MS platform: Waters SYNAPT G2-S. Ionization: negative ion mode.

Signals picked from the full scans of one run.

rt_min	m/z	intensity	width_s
2.75	162.023	1.2e3	5
2.75	590.277	1.1e3	19
2.75	461.237	6.5e2	22
2.75	477.101	6.4e2	13
2.75	257.139	5.3e2	7
2.75	687.147	4.1e2	7
2.75	625.127	3.6e2	13
2.75	255.050	3.1e2	9
2.75	496.182	2.7e2	11
2.78	665.166	3.2e3	9
2.78	256.118	2.7e3	5
2.78	266.102	1.7e3	6
2.78	341.123	1.6e3	6
2.78	263.094	1.3e3	4
2.78	111.081	1.3e3	5
2.78	427.194	1.0e3	6
2.78	264.122	1.0e3	5
2.78	215.128	9.5e2	6
2.78	429.209	8.0e2	5
2.78	447.218	4.8e2	8
2.78	232.973	2.7e2	14
2.78	540.201	2.7e2	11
2.78	197.118	2.4e2	12
2.80	374.179	3.6e3	3
2.80	376.140	3.4e3	8
2.80	307.139	2.3e3	6
2.80	378.157	1.7e3	5
2.80	216.124	1.3e3	4
2.80	320.116	1.1e3	8
2.80	284.149	8.1e2	5
2.80	196.007	2.9e2	20
2.81	359.132	3.5e3	8
2.81	429.172	1.8e3	6
2.81	369.114	1.5e3	6
2.81	228.123	1.4e3	9
2.81	521.056	8.8e2	3
2.81	666.162	5.5e2	10
2.81	439.157	4.9e2	11
2.81	449.107	4.3e2	9
2.81	626.140	3.9e2	14
2.81	655.145	2.5e2	14
2.83	535.177	3.7e3	4
2.83	332.115	2.2e3	10
2.83	215.092	2.2e3	6
2.83	405.174	1.7e3	5
2.83	195.065	8.7e2	6
2.83	261.133	8.5e2	8
2.83	258.134	6.1e2	5
2.83	230.012	2.8e2	11
2.85	255.065	2.2e3	4
2.85	369.096	1.6e3	4
2.85	246.991	9.2e2	27
2.85	196.097	8.4e2	3
2.85	254.103	8.1e2	4
2.85	191.019	7.2e2	20
2.85	213.067	7.2e2	5
2.85	202.108	6.7e2	8
2.85	262.109	5.8e2	7
2.85	136.040	5.7e2	4
2.85	529.062	5.1e2	7
2.85	397.112	3.3e2	7
2.85	389.138	3.3e2	15
2.85	260.150	2.4e2	19
2.87	121.066	3.6e3	4
2.87	119.050	2.7e3	5
2.87	293.014	2.5e3	11
2.87	392.136	2.4e3	7
2.87	243.123	2.3e3	5
2.87	295.128	1.8e3	4
2.87	418.205	1.7e3	9
2.87	349.149	1.7e3	5
2.87	127.113	1.5e3	7
2.87	204.068	1.1e3	8
2.87	160.040	1.0e3	9
2.87	167.036	1.0e3	9
2.87	244.992	8.7e2	27
2.87	264.980	6.9e2	5
2.87	343.139	6.7e2	14
2.87	251.102	6.6e2	5
2.87	269.150	6.0e2	4
2.87	433.203	5.4e2	19
2.87	367.047	5.1e2	7
2.87	111.009	5.1e2	19
2.87	304.121	4.9e2	14
2.87	445.203	4.6e2	13
2.87	493.093	4.3e2	3
2.87	301.128	3.8e2	35
2.87	443.151	3.3e2	5
2.87	379.032	3.1e2	48
2.87	289.073	2.8e2	13
2.87	331.174	2.4e2	17
2.88	263.149	1.7e3	6
2.88	233.042	1.5e3	7
2.88	406.205	1.4e3	4
2.88	227.128	1.1e3	4
2.88	213.112	1.1e3	4
2.88	257.102	1.1e3	5
2.88	193.035	9.4e2	6
2.88	187.133	7.3e2	4
2.88	255.135	5.8e2	8
2.88	441.172	5.6e2	11
2.88	469.166	4.0e2	7
2.88	350.144	3.7e2	6
2.88	279.087	3.3e2	4
2.88	358.195	3.2e2	5
2.88	387.161	3.1e2	22
2.88	259.154	2.8e2	13
2.90	153.092	2.1e3	8
2.90	283.154	1.9e3	5
2.90	313.091	1.5e3	4
2.90	252.085	1.2e3	10
2.90	417.173	1.1e3	8
2.90	367.141	9.9e2	6
2.90	419.186	8.6e2	5
2.90	427.157	3.8e2	15
2.90	370.125	3.2e2	7
2.90	429.048	2.9e2	8
2.92	335.169	3.0e3	6
2.92	319.138	2.0e3	5
2.92	284.023	2.0e3	5
2.92	547.141	2.0e3	6
2.92	229.107	1.7e3	6
2.92	378.186	1.2e3	5
2.92	435.220	1.1e3	7
2.92	223.061	9.6e2	5
2.92	292.121	6.0e2	6
2.92	139.040	5.6e2	35
2.92	377.177	5.5e2	7
2.92	404.175	4.0e2	9
2.92	443.188	3.8e2	19
2.92	463.082	2.6e2	13
2.93	138.092	2.8e3	4
2.93	243.999	1.6e3	23
2.93	333.189	9.3e2	7
2.93	266.066	7.9e2	8
2.93	301.164	6.5e2	10
2.93	425.178	3.8e2	7
2.93	301.038	3.3e2	22
2.93	449.196	3.0e2	7
2.93	573.123	2.6e2	11
2.93	351.053	2.3e2	13
2.96	194.082	2.3e3	5
2.96	201.113	2.0e3	5
2.96	230.139	1.3e3	5
2.96	193.051	9.7e2	6
2.96	372.140	7.5e2	7
2.96	565.022	7.5e2	5
2.96	183.102	5.9e2	10
2.96	713.071	5.6e2	5
2.98	299.055	2.8e3	3
2.98	467.056	2.8e3	5
2.98	303.107	2.7e3	7
2.98	307.139	1.6e3	6
2.98	236.095	1.3e3	5
2.98	415.140	7.0e2	4
2.98	313.164	4.8e2	18
2.98	543.037	4.5e2	8
2.98	221.084	4.4e2	3
2.98	389.178	3.7e2	9
3.00	364.177	2.2e3	9
3.00	256.118	1.6e3	4
3.00	375.127	1.2e3	11
3.00	424.159	4.9e2	3
3.00	379.158	4.8e2	4
3.00	360.139	3.9e2	3
3.00	378.157	3.8e2	9
3.00	447.019	2.6e2	19
3.01	155.108	2.0e3	5
3.01	225.113	1.0e3	6
3.01	383.130	9.6e2	3
3.01	491.152	9.2e2	5
3.01	301.059	6.7e2	4
3.01	193.085	6.2e2	8
3.01	164.071	5.7e2	6
3.01	381.010	2.7e2	5
3.03	346.094	2.7e3	10
3.03	427.194	2.1e3	5
3.03	413.142	1.4e3	4
3.03	319.211	1.1e3	5
3.03	196.061	7.9e2	5
3.03	637.097	2.9e2	15
3.05	245.093	2.8e3	4
3.05	418.205	1.1e3	4
3.05	187.098	7.4e2	6
3.05	331.139	6.1e2	6
3.05	215.128	6.0e2	8
3.05	269.148	5.3e2	6
3.05	441.173	5.0e2	8
3.05	174.956	4.4e2	6
3.05	341.087	3.4e2	13
3.05	368.077	2.5e2	11
3.07	320.143	3.4e2	6
3.07	315.142	2.7e2	13
3.08	397.147	2.4e3	4
3.08	469.072	1.9e3	6
3.08	461.106	1.6e3	5
3.08	165.019	1.5e3	3
3.08	403.158	1.4e3	4
3.08	300.017	1.2e3	27
3.08	129.092	1.1e3	3
